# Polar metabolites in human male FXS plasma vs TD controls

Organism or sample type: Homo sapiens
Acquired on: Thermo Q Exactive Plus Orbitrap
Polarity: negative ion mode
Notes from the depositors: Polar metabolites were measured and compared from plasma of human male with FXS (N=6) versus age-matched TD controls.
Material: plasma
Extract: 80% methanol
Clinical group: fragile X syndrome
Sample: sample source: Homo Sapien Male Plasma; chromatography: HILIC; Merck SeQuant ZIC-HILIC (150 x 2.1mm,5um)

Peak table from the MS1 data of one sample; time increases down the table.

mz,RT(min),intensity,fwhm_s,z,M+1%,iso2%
313.079,1.85,1.3e5,10,-,-,-
264.711,1.85,1.2e5,7,-,-,-
587.432,1.85,1.1e5,14,-,-,-
399.972,1.85,9.8e4,6,-,-,-
438.367,1.85,9.0e4,4,-,-,-
234.186,1.85,9.0e4,6,-,-,-
342.199,1.85,8.6e4,7,-,-,-
224.178,1.87,7.1e5,10,-,-,-
245.183,1.87,5.8e5,10,-,-,-
475.380,1.87,5.5e5,11,-,-,-
248.902,1.87,4.2e5,6,-,-,-
294.220,1.87,3.9e5,6,-,-,-
313.239,1.87,3.7e5,17,-,-,-
477.396,1.87,3.0e5,13,-,-,-
269.714,1.87,3.0e5,11,2,46,-
451.380,1.87,2.9e5,10,-,-,-
871.592,1.87,2.6e5,17,-,-,-
255.088,1.87,2.2e5,10,-,-,-
255.100,1.87,2.0e5,10,-,-,-
314.247,1.87,1.7e5,4,-,-,-
461.364,1.87,1.7e5,14,-,-,-
327.291,1.87,1.3e5,7,-,-,-
303.225,1.87,1.2e5,10,-,-,-
387.981,1.87,1.0e5,7,-,-,-
495.407,1.87,7.6e5,10,1,34,-
425.364,1.87,5.2e5,13,1,39,-
237.186,1.87,4.3e5,9,-,-,-
560.477,1.87,3.7e5,11,-,-,-
423.349,1.87,2.9e5,11,-,-,-
579.501,1.87,2.6e5,10,-,-,-
239.060,1.87,2.5e5,14,-,-,-
390.052,1.87,2.4e5,10,-,-,-
295.264,1.87,2.4e5,7,-,-,-
523.438,1.87,2.3e5,11,-,-,-
556.446,1.87,2.3e5,10,-,-,-
551.469,1.87,2.2e5,11,1,39,-
309.153,1.87,2.1e5,9,-,-,-
293.212,1.87,2.0e5,10,-,-,-
397.333,1.87,1.2e5,13,-,-,-
515.411,1.87,1.2e5,11,-,-,-
